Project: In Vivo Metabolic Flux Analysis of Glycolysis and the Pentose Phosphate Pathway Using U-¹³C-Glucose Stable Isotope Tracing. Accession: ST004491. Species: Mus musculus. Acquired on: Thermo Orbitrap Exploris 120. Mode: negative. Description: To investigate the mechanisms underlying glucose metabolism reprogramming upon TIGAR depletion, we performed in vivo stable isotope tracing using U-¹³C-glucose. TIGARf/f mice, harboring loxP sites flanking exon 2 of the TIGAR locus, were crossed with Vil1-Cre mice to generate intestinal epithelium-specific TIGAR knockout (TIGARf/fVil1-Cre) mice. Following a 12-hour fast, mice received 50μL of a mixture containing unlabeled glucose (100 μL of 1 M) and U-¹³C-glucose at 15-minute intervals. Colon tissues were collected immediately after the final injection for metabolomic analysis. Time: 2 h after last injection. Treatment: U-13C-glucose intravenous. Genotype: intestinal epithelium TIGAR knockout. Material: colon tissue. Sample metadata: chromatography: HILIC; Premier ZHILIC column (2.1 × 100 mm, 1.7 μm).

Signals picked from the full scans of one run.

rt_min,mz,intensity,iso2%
7.34,192.9114,5.5e5,-
7.34,134.0472,3.0e5,-
7.35,112.0516,8.5e5,-
7.35,179.0561,2.3e5,-
7.35,190.9860,3.4e5,-
7.36,117.9287,1.5e6,-
7.36,158.9391,1.2e6,-
7.36,191.9838,7.6e5,-
7.36,176.8953,5.0e5,-
7.37,199.8510,4.3e5,-
7.37,99.9257,3.0e5,-
7.37,134.0472,2.8e5,-
7.38,238.9688,3.2e5,-
7.39,168.9894,7.5e5,-
7.39,218.8519,5.3e5,-
7.40,112.0517,8.3e5,-
7.41,118.9269,4.1e5,-
7.43,117.9287,1.4e6,-
7.43,195.9058,1.3e6,-
7.44,199.8510,4.4e5,-
7.44,168.9894,6.6e5,-
7.45,158.9391,1.2e6,-
7.45,98.9490,3.1e5,-
7.46,117.9287,1.5e6,-
7.46,214.8593,9.9e5,-
7.46,118.9269,3.7e5,-
7.46,114.9341,6.7e5,-
7.46,176.8953,4.0e5,-
7.48,168.9893,6.3e5,-
7.49,211.9192,2.5e5,-
7.49,112.0517,8.3e5,-
7.50,158.9391,1.3e6,-
7.50,134.0472,3.1e5,-
7.51,201.0260,3.6e5,-
7.51,99.9257,3.1e5,-
7.52,195.9058,1.1e6,-
7.52,117.9287,1.5e6,-
7.52,214.8593,9.6e5,-
7.52,168.9894,7.4e5,-
7.52,191.9838,6.7e5,-
7.52,145.0983,2.5e5,-
7.53,118.9269,3.9e5,-
7.53,99.9257,2.9e5,-
7.55,114.9342,5.6e5,-
7.56,117.9287,1.4e6,-
7.57,168.9894,7.0e5,-
7.57,89.0244,6.1e5,-
7.59,141.0169,6.3e5,-
7.60,99.9257,3.3e5,-
7.61,158.9391,1.4e6,-
7.61,141.0169,5.7e5,-
7.62,195.9058,9.4e5,-
7.63,191.9838,6.8e5,-
7.63,192.9114,3.8e5,-
7.64,168.9893,7.1e5,-
7.65,134.0472,2.7e5,-
7.65,141.0169,5.6e5,-
7.65,99.9257,2.9e5,-
7.66,118.9269,3.6e5,-
7.66,192.9119,2.9e5,-
7.66,98.9490,2.9e5,-
7.67,191.9838,7.0e5,-
7.67,201.0260,4.5e5,-
7.67,134.0472,2.6e5,-
7.67,118.9269,3.6e5,-
7.69,112.0517,7.6e5,-
7.69,117.9287,1.4e6,-
7.70,191.9838,6.6e5,-
7.70,114.9341,6.4e5,-
7.71,199.8510,4.3e5,-
7.72,134.0472,2.6e5,-
7.73,168.9894,7.5e5,-
7.74,114.9342,6.2e5,-
7.74,190.9860,3.1e5,-
7.75,168.9893,7.0e5,-
7.76,217.8539,2.1e6,-
7.76,112.0517,7.9e5,-
7.78,117.9287,1.4e6,-
7.78,99.9257,3.1e5,-
7.81,168.9894,7.3e5,-
7.81,89.0244,5.1e5,-
7.81,192.9114,3.4e5,-
7.82,141.0172,5.3e5,-
7.82,99.9257,3.1e5,-
7.83,217.8539,2.0e6,-
7.83,191.9838,6.4e5,-
7.84,176.8953,3.0e5,-
7.84,578.9008,3.4e5,-
7.85,98.9490,2.5e5,-
7.86,168.9894,6.7e5,-
7.86,201.0255,6.3e5,-
7.87,89.0244,5.1e5,-
7.89,112.0517,8.0e5,-
7.89,168.9893,7.2e5,-
7.89,78.9590,2.4e5,-
7.90,199.8510,4.2e5,-
7.91,202.0788,4.2e5,-
7.91,134.0472,2.8e5,-
7.94,89.0244,5.1e5,-
7.94,134.0472,2.6e5,-
7.95,168.9894,7.0e5,-
7.95,118.9269,3.4e5,-
7.96,211.9193,2.7e5,-
7.96,89.0244,4.7e5,-
7.96,192.9114,3.0e5,-
7.97,117.9287,1.4e6,-
7.97,98.9490,2.6e5,-
7.98,190.9860,2.9e5,-
7.98,112.0516,7.2e5,-
7.99,168.9894,7.0e5,-
8.00,99.9257,3.2e5,-
8.01,134.0472,2.6e5,-
8.01,89.0244,4.5e5,-
8.02,117.9287,1.3e6,-
8.05,214.8593,8.4e5,-
8.05,117.9287,1.3e6,-
8.05,168.9894,7.4e5,-
8.05,112.0517,7.1e5,-
8.06,99.9257,2.7e5,-
8.07,118.9269,3.2e5,-
8.08,134.0472,2.4e5,-
8.08,141.0170,5.5e5,-
8.08,89.0244,4.8e5,-
8.09,99.9257,3.0e5,-
8.13,141.0169,5.5e5,-
8.14,168.9893,7.9e5,-
8.14,136.8917,5.9e5,-
8.14,211.9192,2.8e5,-
8.14,158.9391,1.4e6,-
8.14,114.9341,6.2e5,-
8.15,190.9860,3.1e5,-
8.17,112.0517,7.3e5,-
8.17,191.9838,5.5e5,-
8.17,98.9490,3.0e5,-
8.18,135.8948,2.3e5,-
8.18,89.0244,4.5e5,-
8.18,176.8953,2.4e5,-
8.19,117.9287,1.2e6,-
8.19,99.9257,2.9e5,-
8.19,114.9341,5.8e5,-
8.21,118.9269,3.5e5,-
8.22,98.9490,3.1e5,-
8.22,136.8917,5.5e5,-
8.23,99.9257,2.8e5,-
8.24,191.9838,5.1e5,-
8.24,168.9894,8.5e5,-
8.25,134.8947,1.8e6,-
8.25,99.9257,2.9e5,-
8.26,114.9341,5.7e5,-
8.26,158.9391,1.4e6,-
8.26,117.9287,1.3e6,-
8.26,190.9860,2.6e5,-
8.27,168.9893,7.4e5,-
8.27,112.0517,6.9e5,-
8.27,191.9838,5.1e5,-
8.28,114.9341,5.9e5,-
8.29,211.9192,2.9e5,-
8.29,141.0169,5.6e5,-
8.30,117.9287,1.3e6,-
8.30,195.9058,5.9e5,-
8.30,98.9490,3.5e5,-
8.30,118.9269,3.3e5,-
8.30,158.9391,1.4e6,-
8.31,112.0517,7.0e5,-
8.31,191.9838,5.0e5,-
8.31,154.9474,2.3e5,-
8.35,117.9287,1.3e6,-
8.36,168.9894,8.7e5,-
8.36,141.0169,5.1e5,-
8.36,98.9490,3.4e5,-
8.36,118.9269,3.2e5,-
8.36,158.9391,1.4e6,-
8.36,134.0472,2.5e5,-
8.36,141.0172,4.7e5,-
8.36,99.9257,2.9e5,-
8.38,112.0517,7.4e5,-
8.38,117.9287,1.3e6,-
8.40,99.9257,2.8e5,-
8.40,154.9474,2.4e5,-
8.40,168.9894,8.9e5,-
8.42,98.9490,3.3e5,-
8.42,211.9193,3.2e5,-
8.42,154.9473,2.3e5,-
8.42,118.9269,3.6e5,-
8.44,158.9391,1.4e6,-
8.45,114.9341,6.3e5,-
8.47,288.8988,3.2e5,-
8.47,271.9404,5.1e5,-
8.47,89.0244,4.0e5,-
8.48,112.0517,7.5e5,-
8.48,199.8510,3.5e5,-
8.49,134.8947,1.9e6,-
8.49,117.9287,1.3e6,-
8.49,114.9341,5.8e5,-
8.50,98.9490,3.4e5,-
8.51,168.9894,9.4e5,-
8.51,117.9287,1.3e6,-
8.51,118.9269,3.4e5,-
8.51,99.9257,3.0e5,-
8.52,135.8948,2.5e5,-
